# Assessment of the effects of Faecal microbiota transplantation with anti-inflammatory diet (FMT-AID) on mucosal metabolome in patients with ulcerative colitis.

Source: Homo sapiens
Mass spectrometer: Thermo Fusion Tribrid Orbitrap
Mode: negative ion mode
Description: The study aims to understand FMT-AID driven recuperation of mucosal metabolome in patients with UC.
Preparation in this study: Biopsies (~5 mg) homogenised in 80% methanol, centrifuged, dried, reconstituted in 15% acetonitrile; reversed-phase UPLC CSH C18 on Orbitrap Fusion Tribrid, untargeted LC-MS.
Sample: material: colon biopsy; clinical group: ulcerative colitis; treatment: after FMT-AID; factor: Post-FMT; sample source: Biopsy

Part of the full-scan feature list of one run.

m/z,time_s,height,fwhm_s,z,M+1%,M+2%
555.1803,560,3.1e4,11,-,-,-
233.1184,562,9.5e4,9,-,-,-
409.1764,562,9.3e4,7,-,-,-
189.1285,562,8.6e4,7,-,-,-
271.2069,562,7.5e4,5,-,-,-
436.1953,562,7.2e4,7,-,-,-
269.1396,562,6.4e4,11,-,-,-
549.1633,562,4.0e4,9,-,-,-
499.1483,562,2.8e4,7,-,-,-
209.0820,562,1.9e4,9,-,-,-
441.2495,562,1.7e4,7,-,-,-
351.2900,564,7.8e4,9,-,-,-
416.2291,564,6.0e4,7,-,-,-
453.1585,564,5.5e4,7,-,-,-
646.1888,564,4.1e4,7,-,-,-
238.0776,564,1.1e4,85,-,-,-
335.2231,566,9.2e4,9,-,-,-
389.2100,566,8.7e4,9,-,-,-
419.1848,566,4.9e4,5,-,-,-
420.1529,568,9.2e4,9,1,23,-
227.0481,568,7.8e4,9,-,-,-
422.5540,568,3.1e4,7,-,-,-
417.9659,568,2.9e4,7,-,-,-
229.0451,568,2.9e4,7,-,-,-
420.2217,568,2.5e4,7,-,-,-
489.2080,568,1.6e4,7,-,-,-
239.0598,568,1.4e4,16,-,-,-
341.1607,568,1.3e4,7,-,-,-
430.2082,570,6.9e4,7,-,-,-
464.2766,570,6.6e4,11,1,26,-
375.2179,570,6.4e4,11,1,24,-
191.1077,570,5.6e4,9,-,-,-
394.2966,570,5.0e4,7,-,-,-
311.1863,570,4.7e4,11,-,-,-
378.9187,570,4.2e4,18,-,-,-
795.5034,570,4.2e4,7,-,-,-
102.9566,570,3.4e4,59,-,-,-
105.0623,570,3.2e4,9,-,-,-
280.0618,570,2.8e4,11,-,-,-
384.9357,570,2.0e4,12,-,-,-
